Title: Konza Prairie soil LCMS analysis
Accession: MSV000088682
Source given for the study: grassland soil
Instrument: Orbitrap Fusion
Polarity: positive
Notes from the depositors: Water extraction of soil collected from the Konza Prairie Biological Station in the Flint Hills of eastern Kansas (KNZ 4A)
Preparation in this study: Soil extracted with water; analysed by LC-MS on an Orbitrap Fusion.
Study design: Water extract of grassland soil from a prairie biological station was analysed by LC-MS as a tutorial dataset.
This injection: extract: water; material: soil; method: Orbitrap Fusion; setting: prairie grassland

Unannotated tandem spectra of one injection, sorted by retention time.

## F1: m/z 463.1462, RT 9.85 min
72.916 (8), 90.904 (16), 148.988 (15), 149.982 (10), 166.957 (10), 168.018 (7), 224.986 (5), 288.903 (7), 325.947 (9), 341.056 (19), 342.094 (43), 356.895 (7), 358.852 (33), 359.898 (100)

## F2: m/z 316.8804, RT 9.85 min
136.988 (22), 160.109 (14), 161.069 (11), 175.061 (17), 210.007 (14), 227.120 (22), 240.849 (20), 245.045 (53), 253.320 (25), 256.876 (31), 258.832 (19), 263.069 (13), 271.114 (97), 289.008 (100)

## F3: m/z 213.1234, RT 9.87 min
56.938 (2), 69.881 (100), 81.001 (3), 94.959 (2), 98.001 (3), 102.914 (12), 106.977 (3), 111.101 (3), 113.104 (3), 116.103 (27), 121.008 (5), 124.962 (3), 135.042 (3), 154.913 (2)

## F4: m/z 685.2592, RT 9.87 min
84.940 (64), 91.023 (11), 97.050 (6), 100.066 (6), 108.931 (23), 126.901 (42), 143.077 (6), 144.943 (64), 145.937 (39), 162.833 (100), 163.928 (50), 181.022 (17), 285.976 (7), 521.335 (14)

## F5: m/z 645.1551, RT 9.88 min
243.001 (35), 256.745 (20), 261.038 (28), 274.918 (24), 276.968 (22), 278.931 (29), 285.073 (50), 289.191 (19), 296.792 (43), 306.993 (29), 321.118 (52), 359.067 (42), 381.037 (100), 423.153 (24)

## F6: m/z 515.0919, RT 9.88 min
200.962 (8), 218.934 (24), 232.977 (10), 252.961 (23), 285.146 (8), 289.036 (100), 305.366 (8), 306.929 (85), 308.906 (12), 325.112 (15), 343.169 (8), 348.967 (43), 351.071 (10), 377.230 (10)

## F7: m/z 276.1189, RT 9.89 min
59.904 (11), 83.024 (49), 84.040 (100), 102.051 (34), 127.917 (46), 128.986 (24), 129.957 (34), 140.934 (27), 147.899 (25), 159.044 (25), 169.925 (10), 195.039 (14), 200.990 (9), 258.102 (42)

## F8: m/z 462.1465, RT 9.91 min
90.974 (12), 148.942 (18), 166.152 (3), 166.944 (9), 222.973 (7), 225.014 (9), 324.905 (7), 341.035 (48), 342.932 (3), 358.902 (100), 360.130 (3), 361.355 (2), 362.923 (3), 429.026 (3)

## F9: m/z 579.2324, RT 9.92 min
84.996 (44), 96.989 (36), 108.906 (100), 110.055 (27), 126.990 (59), 127.909 (22), 140.957 (32), 146.032 (21), 159.027 (17), 162.885 (36), 187.028 (14), 200.988 (18), 219.056 (45), 220.064 (32)

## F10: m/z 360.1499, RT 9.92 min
60.976 (11), 68.951 (18), 84.887 (100), 90.978 (76), 96.973 (34), 105.005 (21), 126.972 (97), 144.955 (87), 163.022 (68), 226.267 (10), 243.857 (11), 270.066 (12), 288.186 (10), 314.186 (10)

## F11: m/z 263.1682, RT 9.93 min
84.932 (100), 86.047 (36), 102.888 (9), 132.997 (10), 144.939 (17), 145.965 (18), 158.954 (33), 176.918 (23), 186.891 (13), 189.049 (17), 202.938 (10), 204.838 (32), 216.944 (27), 263.168 (26)

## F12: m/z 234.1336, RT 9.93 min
58.906 (32), 69.930 (43), 87.116 (48), 102.869 (28), 116.034 (44), 126.151 (41), 128.915 (35), 142.041 (100), 143.959 (64), 155.066 (88), 162.053 (86), 173.161 (82), 188.010 (30), 217.253 (29)

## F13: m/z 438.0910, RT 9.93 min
68.966 (12), 125.021 (11), 127.006 (38), 142.995 (6), 144.960 (97), 162.063 (8), 162.922 (100), 180.078 (6), 242.275 (7), 243.919 (8), 314.136 (9), 317.065 (8), 326.037 (8), 375.865 (8)

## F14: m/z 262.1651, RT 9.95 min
59.912 (8), 84.885 (100), 101.095 (1), 125.904 (1), 129.894 (2), 144.102 (5), 144.963 (18), 158.876 (2), 169.998 (1), 185.112 (4), 187.027 (1), 204.191 (1)

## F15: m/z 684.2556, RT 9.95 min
81.093 (4), 84.925 (39), 90.971 (3), 98.882 (3), 108.932 (17), 127.005 (52), 144.960 (55), 162.954 (100), 166.860 (3), 181.022 (19), 340.972 (3), 348.919 (3), 415.836 (3), 566.945 (4)

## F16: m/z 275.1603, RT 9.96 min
59.940 (16), 83.950 (9), 127.919 (100), 143.004 (14), 169.991 (7), 229.072 (1)

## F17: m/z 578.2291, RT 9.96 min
69.043 (6), 81.022 (9), 84.998 (38), 96.886 (32), 98.933 (11), 108.856 (100), 127.024 (86), 140.923 (34), 144.927 (30), 158.999 (22), 162.898 (34), 186.887 (14), 200.948 (24), 218.987 (90)

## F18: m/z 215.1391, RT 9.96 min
66.927 (1), 69.975 (30), 71.920 (75), 116.040 (100), 198.087 (3)

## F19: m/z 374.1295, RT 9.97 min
84.877 (40), 91.051 (5), 97.000 (10), 102.897 (5), 109.040 (5), 112.982 (5), 126.977 (17), 130.954 (5), 140.882 (100), 144.837 (26), 158.952 (21), 177.055 (3), 286.143 (5), 287.151 (3)

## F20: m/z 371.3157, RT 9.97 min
70.962 (26), 72.976 (41), 90.909 (42), 100.937 (71), 111.057 (75), 129.004 (79), 146.942 (86), 205.044 (13), 233.027 (11), 246.747 (15), 268.939 (16), 285.062 (100), 298.830 (25), 325.030 (18)

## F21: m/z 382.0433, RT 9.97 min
160.021 (45), 191.008 (34), 192.096 (27), 205.013 (29), 207.826 (26), 209.931 (67), 210.881 (60), 235.037 (21), 237.983 (33), 238.931 (39), 249.001 (98), 263.079 (18), 290.679 (22), 295.053 (100)

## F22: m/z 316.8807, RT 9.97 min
156.020 (17), 181.007 (6), 184.219 (7), 204.908 (19), 219.913 (6), 226.984 (40), 227.975 (7), 241.046 (10), 244.942 (18), 253.083 (8), 271.076 (54), 285.074 (15), 289.017 (100), 296.963 (7)

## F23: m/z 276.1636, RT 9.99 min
60.008 (17), 60.936 (6), 82.901 (4), 83.928 (19), 84.977 (6), 102.076 (5), 127.925 (100), 128.958 (72), 129.960 (4), 140.996 (6), 143.030 (7), 144.106 (12), 170.038 (3), 171.020 (9)

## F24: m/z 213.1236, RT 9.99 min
66.973 (1), 69.901 (100), 80.926 (2), 93.028 (2), 94.915 (2), 102.959 (8), 116.121 (18), 116.904 (2), 120.944 (3), 124.984 (2), 152.965 (1), 166.993 (1), 168.990 (1), 177.075 (1)

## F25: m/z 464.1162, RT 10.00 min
72.936 (3), 98.958 (2), 109.061 (3), 125.972 (13), 137.957 (100), 143.963 (21), 148.904 (5), 167.909 (38), 185.989 (33), 203.985 (44), 260.998 (3), 342.979 (8), 359.076 (5), 360.966 (22)

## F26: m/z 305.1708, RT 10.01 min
59.909 (25), 73.956 (3), 98.945 (4), 112.064 (3), 126.995 (4), 133.970 (4), 140.059 (4), 153.988 (8), 181.966 (32), 200.126 (8), 209.994 (3), 228.097 (9), 259.148 (4), 305.169 (100)

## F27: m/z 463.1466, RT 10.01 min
90.972 (17), 148.948 (15), 149.949 (13), 166.927 (10), 168.094 (8), 224.936 (8), 226.092 (8), 325.992 (9), 341.009 (16), 342.031 (67), 344.009 (7), 358.982 (53), 359.961 (100), 430.245 (9)

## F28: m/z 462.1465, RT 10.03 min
72.930 (11), 90.890 (15), 148.985 (23), 166.892 (10), 223.151 (7), 224.993 (12), 324.850 (5), 340.979 (45), 341.867 (4), 342.935 (2), 358.881 (100), 362.064 (5), 371.839 (4), 429.043 (3)

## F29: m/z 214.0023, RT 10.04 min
56.988 (19), 70.019 (88), 70.921 (100), 80.957 (17), 83.051 (19), 110.993 (27), 116.050 (35), 116.926 (26), 136.987 (16), 139.963 (30), 150.986 (21), 158.054 (24), 179.101 (31), 196.025 (23)

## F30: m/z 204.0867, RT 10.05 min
67.993 (33), 83.930 (9), 86.068 (10), 96.035 (7), 102.024 (8), 109.143 (9), 113.980 (100), 122.012 (9), 127.078 (9), 138.014 (19), 139.839 (33), 144.034 (24), 157.911 (27), 186.003 (12)

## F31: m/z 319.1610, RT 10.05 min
84.012 (27), 127.994 (100), 129.088 (15), 133.049 (14), 172.999 (14), 173.894 (14), 182.988 (27), 191.148 (27), 193.069 (31), 200.834 (14), 211.090 (25), 239.011 (10), 256.179 (9), 257.026 (32)

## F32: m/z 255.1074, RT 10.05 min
68.944 (18), 72.878 (38), 84.909 (98), 90.926 (100), 93.067 (34), 96.896 (53), 109.008 (20), 126.887 (18), 130.173 (21), 162.955 (30), 176.815 (23), 190.859 (26), 208.878 (78), 224.928 (70)

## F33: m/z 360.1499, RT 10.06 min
68.888 (13), 84.896 (100), 90.996 (36), 96.958 (7), 108.953 (7), 126.906 (74), 144.154 (27), 144.988 (99), 162.904 (75), 187.002 (6), 270.013 (15), 278.804 (5), 287.916 (9), 314.017 (5)

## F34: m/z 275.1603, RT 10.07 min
59.981 (16), 83.976 (9), 127.976 (100), 143.121 (13), 170.025 (8), 229.143 (1)

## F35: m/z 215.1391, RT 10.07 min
54.942 (8), 70.048 (30), 71.939 (71), 95.084 (1), 116.016 (100), 169.021 (1), 198.002 (5)

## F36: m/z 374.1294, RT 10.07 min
84.887 (34), 91.010 (5), 96.956 (11), 99.016 (6), 109.005 (7), 112.963 (9), 126.972 (14), 131.051 (7), 140.999 (100), 144.865 (23), 158.913 (28), 176.886 (4), 298.159 (3), 299.878 (3)

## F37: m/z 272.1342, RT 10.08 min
68.912 (4), 72.902 (19), 74.907 (31), 80.978 (2), 84.866 (76), 90.962 (100), 92.903 (38), 97.025 (41), 99.025 (7), 108.901 (4), 114.915 (5), 127.073 (29), 144.962 (34), 162.966 (11)

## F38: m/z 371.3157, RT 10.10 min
70.929 (12), 72.960 (26), 90.932 (50), 101.019 (80), 110.988 (77), 128.897 (100), 147.006 (38), 174.935 (11), 268.992 (31), 279.040 (13), 285.030 (90), 289.129 (9), 293.093 (12), 310.764 (11)

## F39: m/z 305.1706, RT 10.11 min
59.918 (69), 74.035 (13), 99.017 (12), 112.095 (11), 130.109 (25), 133.987 (8), 145.072 (8), 146.995 (8), 153.968 (27), 182.047 (100), 200.099 (33), 209.851 (15), 228.038 (24), 259.158 (19)

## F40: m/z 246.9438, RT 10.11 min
85.977 (73), 87.982 (36), 102.933 (11), 132.054 (28), 141.015 (52), 156.007 (11), 158.844 (100), 166.111 (20), 186.870 (43), 201.011 (17), 203.947 (11), 204.903 (41), 214.858 (16), 232.894 (19)

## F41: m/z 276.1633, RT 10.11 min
82.916 (13), 83.944 (50), 84.928 (11), 102.015 (11), 127.963 (100), 128.942 (97), 130.034 (20), 143.983 (13), 147.877 (16), 170.026 (14), 170.998 (11), 185.940 (22), 216.057 (11), 258.026 (18)

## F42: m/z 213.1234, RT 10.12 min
71.975 (5), 80.911 (8), 95.079 (5), 102.918 (34), 107.098 (10), 109.034 (5), 115.990 (100), 116.992 (6), 120.875 (17), 138.924 (5), 149.005 (6), 180.914 (6), 195.060 (7), 196.207 (5)

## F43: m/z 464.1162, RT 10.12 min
126.063 (13), 137.922 (100), 143.937 (47), 149.042 (20), 151.062 (7), 168.033 (41), 186.074 (54), 204.038 (59), 224.981 (9), 341.964 (7), 342.984 (34), 358.927 (11), 360.185 (12), 360.912 (74)

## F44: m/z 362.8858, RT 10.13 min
186.919 (24), 204.907 (55), 214.940 (80), 232.939 (100), 244.803 (28), 251.082 (30), 260.747 (29), 268.874 (44), 271.042 (63), 273.086 (56), 275.319 (25), 286.954 (31), 289.025 (65), 291.203 (36)

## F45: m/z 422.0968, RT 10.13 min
148.864 (19), 158.955 (4), 191.120 (13), 202.869 (17), 217.015 (12), 226.886 (7), 241.912 (12), 287.914 (9), 292.897 (100), 294.881 (6), 312.096 (4), 315.954 (6), 348.379 (12), 394.168 (4)

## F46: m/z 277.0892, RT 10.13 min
84.886 (72), 117.150 (43), 127.962 (51), 129.996 (42), 133.078 (69), 156.939 (37), 184.974 (45), 186.947 (65), 199.016 (62), 201.034 (54), 203.833 (62), 204.948 (75), 218.910 (43), 245.032 (100)

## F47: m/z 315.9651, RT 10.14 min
61.933 (100), 69.907 (66), 141.031 (30), 168.892 (18), 187.034 (22), 227.015 (29), 241.996 (18), 245.145 (86), 255.772 (17), 270.046 (77), 281.062 (20), 287.941 (82), 298.914 (20), 304.359 (20)

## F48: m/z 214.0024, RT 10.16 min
68.957 (16), 70.906 (45), 83.038 (27), 93.013 (16), 95.074 (12), 104.945 (13), 109.115 (10), 110.996 (92), 115.917 (28), 117.061 (15), 137.054 (100), 152.091 (94), 169.958 (10), 197.199 (28)

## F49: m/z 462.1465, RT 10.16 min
73.024 (11), 91.057 (11), 148.922 (19), 167.040 (13), 209.031 (2), 222.930 (7), 224.793 (10), 324.936 (9), 340.956 (44), 341.784 (1), 342.941 (6), 358.907 (100), 360.179 (2), 428.907 (3)

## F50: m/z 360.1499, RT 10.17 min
68.904 (12), 72.946 (8), 84.910 (100), 90.930 (36), 97.003 (14), 98.995 (7), 114.975 (7), 126.978 (89), 144.921 (93), 162.995 (51), 211.902 (11), 224.105 (10), 270.038 (16), 298.960 (9)

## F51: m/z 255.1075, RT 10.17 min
56.915 (71), 68.924 (44), 83.085 (55), 84.923 (42), 91.033 (34), 108.936 (38), 148.937 (41), 150.958 (30), 162.910 (38), 176.866 (69), 180.926 (28), 190.871 (32), 209.023 (65), 224.953 (100)

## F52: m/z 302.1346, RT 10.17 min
69.894 (100), 127.027 (70), 127.947 (5), 140.889 (14), 148.115 (6), 155.044 (12), 169.007 (4), 184.869 (8), 187.049 (18), 199.094 (5), 222.169 (5), 231.141 (34), 245.084 (18), 269.948 (4)

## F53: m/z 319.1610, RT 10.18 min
84.038 (30), 127.983 (100), 129.054 (12), 133.066 (14), 141.042 (11), 159.000 (22), 173.986 (13), 182.920 (26), 191.186 (16), 193.051 (26), 200.975 (19), 210.911 (22), 239.140 (18), 257.151 (26)

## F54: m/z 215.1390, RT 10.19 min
54.904 (5), 56.925 (1), 69.892 (32), 71.989 (68), 73.986 (1), 98.968 (1), 115.974 (100), 182.968 (1), 198.136 (3)

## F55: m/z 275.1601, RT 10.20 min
59.999 (9), 83.973 (15), 84.917 (10), 98.889 (66), 116.883 (99), 127.977 (67), 134.850 (78), 143.003 (10), 171.958 (7), 196.874 (12), 214.154 (8), 214.933 (100), 216.143 (6), 232.829 (26)

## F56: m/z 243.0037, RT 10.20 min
84.959 (16), 98.870 (60), 102.953 (5), 115.995 (11), 116.926 (100), 128.092 (8), 134.908 (66), 144.990 (6), 152.813 (8), 197.062 (8), 198.017 (65), 211.194 (6), 214.867 (22), 232.936 (10)

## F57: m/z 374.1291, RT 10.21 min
84.953 (43), 96.929 (35), 126.941 (33), 130.917 (24), 140.899 (100), 144.957 (25), 198.986 (11), 214.934 (10), 252.904 (19), 277.697 (13), 286.023 (13), 286.861 (17), 295.986 (12), 298.023 (23)

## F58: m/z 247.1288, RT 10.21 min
84.870 (30), 86.039 (100), 87.997 (37), 98.941 (24), 109.981 (17), 117.027 (35), 132.092 (22), 134.986 (37), 140.976 (50), 165.995 (19), 176.860 (33), 186.908 (21), 201.022 (18), 204.794 (24)

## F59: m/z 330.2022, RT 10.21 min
83.994 (100), 90.936 (57), 126.043 (11), 148.949 (42), 181.033 (12), 188.137 (7), 206.044 (12), 223.044 (26), 225.022 (57), 232.045 (10), 251.933 (9), 269.912 (10), 287.985 (8), 297.881 (7)

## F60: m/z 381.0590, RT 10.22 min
186.993 (100), 201.084 (35), 204.872 (59), 207.063 (72), 209.847 (57), 214.901 (47), 219.071 (37), 232.940 (32), 234.939 (70), 243.043 (47), 246.795 (42), 250.917 (54), 263.206 (30), 288.987 (51)

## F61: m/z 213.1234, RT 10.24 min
69.920 (100), 84.867 (11), 102.856 (2), 115.965 (21), 150.910 (1)

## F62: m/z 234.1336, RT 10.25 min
59.915 (10), 84.949 (2), 85.920 (2), 102.975 (12), 106.954 (2), 111.031 (5), 142.007 (2), 144.012 (15), 152.123 (11), 155.050 (4), 161.990 (100), 172.935 (8), 216.078 (9), 216.996 (3)

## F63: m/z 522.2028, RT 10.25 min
60.942 (2), 69.021 (4), 80.998 (4), 84.984 (29), 90.940 (10), 96.914 (9), 108.930 (16), 127.039 (31), 144.933 (64), 162.904 (100), 180.940 (25), 356.076 (2), 401.001 (2), 418.659 (7)

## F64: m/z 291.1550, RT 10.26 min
60.059 (8), 69.990 (9), 129.986 (8), 149.823 (7), 168.036 (20), 185.985 (27), 196.004 (52), 196.959 (8), 198.927 (8), 201.075 (17), 214.074 (9), 227.031 (13), 232.070 (100), 244.906 (31)

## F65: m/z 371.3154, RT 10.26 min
72.969 (25), 91.008 (34), 101.009 (51), 111.006 (50), 129.064 (100), 146.959 (49), 151.060 (7), 159.884 (7), 186.086 (9), 187.896 (7), 213.054 (10), 228.908 (8), 268.986 (14), 284.975 (57)

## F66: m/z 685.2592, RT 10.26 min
69.007 (3), 90.931 (13), 108.944 (10), 110.009 (5), 126.916 (28), 128.044 (4), 145.037 (42), 145.869 (7), 162.955 (100), 163.984 (16), 181.007 (22), 203.023 (3), 284.985 (3), 353.260 (4)

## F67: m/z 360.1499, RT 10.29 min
60.891 (4), 72.911 (6), 80.990 (4), 91.061 (11), 96.959 (33), 99.128 (11), 105.008 (6), 108.992 (9), 127.024 (100), 144.960 (82), 163.021 (17), 181.931 (4), 185.971 (4), 223.894 (5)

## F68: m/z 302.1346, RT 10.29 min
69.883 (100), 87.983 (4), 124.960 (3), 127.039 (55), 141.012 (9), 154.960 (10), 167.007 (4), 185.144 (13), 187.101 (20), 195.172 (3), 197.094 (7), 231.100 (25), 245.074 (21), 267.011 (4)

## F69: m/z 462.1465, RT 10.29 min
72.955 (9), 90.974 (12), 148.888 (26), 166.847 (11), 223.057 (4), 224.889 (14), 297.837 (2), 298.949 (2), 325.017 (7), 340.955 (49), 342.948 (4), 358.905 (100), 359.720 (4), 429.124 (5)

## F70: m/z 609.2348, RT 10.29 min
84.969 (27), 87.059 (1), 90.980 (5), 105.908 (68), 109.016 (1), 127.014 (25), 144.875 (52), 162.844 (100), 271.905 (3), 307.873 (1), 340.114 (1), 385.898 (2), 416.977 (2)

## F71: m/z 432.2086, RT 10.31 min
125.948 (20), 136.996 (10), 138.020 (32), 149.966 (7), 152.100 (8), 168.005 (82), 168.978 (8), 179.093 (34), 188.025 (7), 211.032 (22), 211.974 (7), 229.012 (100), 241.083 (12), 283.158 (7)

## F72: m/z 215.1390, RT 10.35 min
54.982 (7), 69.882 (33), 71.972 (69), 87.940 (1), 115.946 (100), 178.994 (2), 197.082 (1), 198.041 (5)

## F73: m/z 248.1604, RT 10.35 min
58.924 (4), 86.011 (19), 87.065 (6), 88.042 (5), 95.909 (6), 114.076 (8), 129.963 (14), 131.992 (8), 143.002 (3), 145.128 (4), 170.906 (5), 173.023 (6), 189.001 (10), 217.080 (100)

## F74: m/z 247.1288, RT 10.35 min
84.903 (39), 86.016 (100), 87.949 (40), 109.984 (16), 116.971 (15), 124.070 (11), 132.036 (25), 140.938 (54), 158.860 (45), 165.990 (27), 176.868 (37), 186.886 (26), 201.113 (11), 204.809 (17)

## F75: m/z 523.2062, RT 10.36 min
84.992 (59), 90.999 (13), 91.998 (10), 108.876 (34), 127.026 (24), 145.000 (72), 146.028 (40), 162.883 (100), 164.068 (48), 180.916 (29), 314.758 (9), 343.388 (9), 356.146 (21), 419.930 (10)

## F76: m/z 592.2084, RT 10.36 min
97.073 (29), 106.012 (100), 126.959 (69), 155.936 (19), 162.087 (15), 163.073 (37), 232.139 (11), 268.212 (9), 318.798 (16), 320.237 (19), 361.110 (16), 428.716 (5), 457.730 (13), 458.746 (36)

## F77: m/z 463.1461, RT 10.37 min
90.959 (7), 149.005 (24), 149.887 (10), 166.983 (6), 167.955 (9), 224.946 (6), 225.945 (9), 288.805 (6), 325.987 (12), 341.010 (14), 341.948 (44), 343.084 (6), 358.853 (38), 359.943 (100)

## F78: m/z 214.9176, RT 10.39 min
54.904 (6), 69.957 (27), 71.956 (66), 116.031 (100), 179.086 (1), 197.060 (2), 198.131 (4)

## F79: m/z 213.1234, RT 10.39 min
56.892 (4), 80.986 (4), 92.944 (4), 97.049 (3), 100.133 (3), 102.909 (23), 115.918 (100), 120.962 (10), 125.020 (10), 134.974 (5), 136.948 (4), 148.963 (3), 151.030 (5), 177.048 (4)

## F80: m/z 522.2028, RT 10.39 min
68.903 (4), 73.051 (2), 81.043 (3), 84.922 (40), 96.915 (4), 108.985 (22), 126.982 (31), 144.901 (78), 162.911 (100), 181.007 (23), 216.842 (2), 401.102 (3), 419.080 (4), 426.943 (2)

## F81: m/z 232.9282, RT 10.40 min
85.884 (11), 115.101 (10), 128.882 (63), 145.010 (15), 146.945 (100), 154.910 (10), 158.898 (27), 170.932 (21), 172.965 (29), 177.191 (10), 186.985 (27), 188.989 (19), 190.877 (40), 215.115 (17)

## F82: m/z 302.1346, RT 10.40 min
69.959 (100), 88.020 (7), 125.044 (4), 127.024 (46), 140.905 (8), 154.940 (12), 185.002 (20), 187.014 (35), 194.928 (3), 196.991 (17), 212.894 (6), 231.130 (25), 245.055 (16), 267.026 (8)

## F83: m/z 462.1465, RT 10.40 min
72.950 (6), 90.953 (10), 148.879 (16), 167.008 (8), 222.986 (5), 225.018 (9), 298.874 (2), 312.766 (1), 325.042 (7), 340.943 (42), 343.038 (2), 355.019 (2), 358.831 (100), 360.668 (2)

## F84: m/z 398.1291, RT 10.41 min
84.035 (16), 112.026 (10), 113.970 (2), 125.969 (78), 129.995 (6), 137.993 (9), 139.964 (8), 140.999 (3), 153.904 (21), 155.947 (8), 157.967 (38), 181.919 (10), 200.000 (100), 218.103 (23)

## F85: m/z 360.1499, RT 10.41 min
68.915 (9), 84.892 (82), 90.957 (11), 97.032 (29), 105.080 (7), 109.060 (11), 126.942 (100), 144.976 (70), 163.003 (24), 181.895 (9), 186.013 (7), 223.999 (7), 230.103 (7), 314.011 (7)

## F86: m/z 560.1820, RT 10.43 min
81.058 (1), 83.955 (3), 126.029 (39), 137.979 (100), 144.065 (16), 167.893 (36), 185.953 (33), 203.990 (56)

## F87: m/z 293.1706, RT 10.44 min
59.941 (26), 99.994 (21), 104.073 (47), 115.996 (29), 117.948 (76), 130.136 (12), 157.962 (17), 158.885 (13), 172.038 (22), 178.126 (16), 213.171 (40), 231.028 (100), 251.298 (15), 275.159 (13)

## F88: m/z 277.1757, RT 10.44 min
84.014 (23), 116.063 (64), 132.929 (19), 144.063 (36), 148.075 (36), 156.114 (16), 156.975 (19), 162.062 (66), 172.027 (100), 176.095 (16), 186.873 (20), 235.049 (47), 245.039 (26), 259.121 (53)

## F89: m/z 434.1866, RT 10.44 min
60.950 (2), 68.899 (3), 84.987 (40), 93.003 (6), 99.106 (5), 108.911 (2), 126.901 (43), 144.835 (84), 162.915 (100), 168.026 (2), 180.990 (2), 279.741 (1), 305.838 (2), 417.228 (7)

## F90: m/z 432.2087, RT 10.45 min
125.939 (26), 138.039 (21), 144.084 (12), 167.898 (54), 179.094 (21), 204.064 (10), 211.058 (26), 212.055 (11), 229.152 (100), 241.052 (11), 283.048 (12), 327.861 (9), 356.029 (12), 373.077 (10)

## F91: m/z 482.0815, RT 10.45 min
212.012 (8), 218.931 (18), 236.131 (13), 236.940 (100), 255.032 (7), 256.119 (11), 278.015 (9), 292.317 (7), 293.067 (51), 310.859 (14), 374.039 (5), 389.966 (5), 418.079 (12), 436.084 (14)
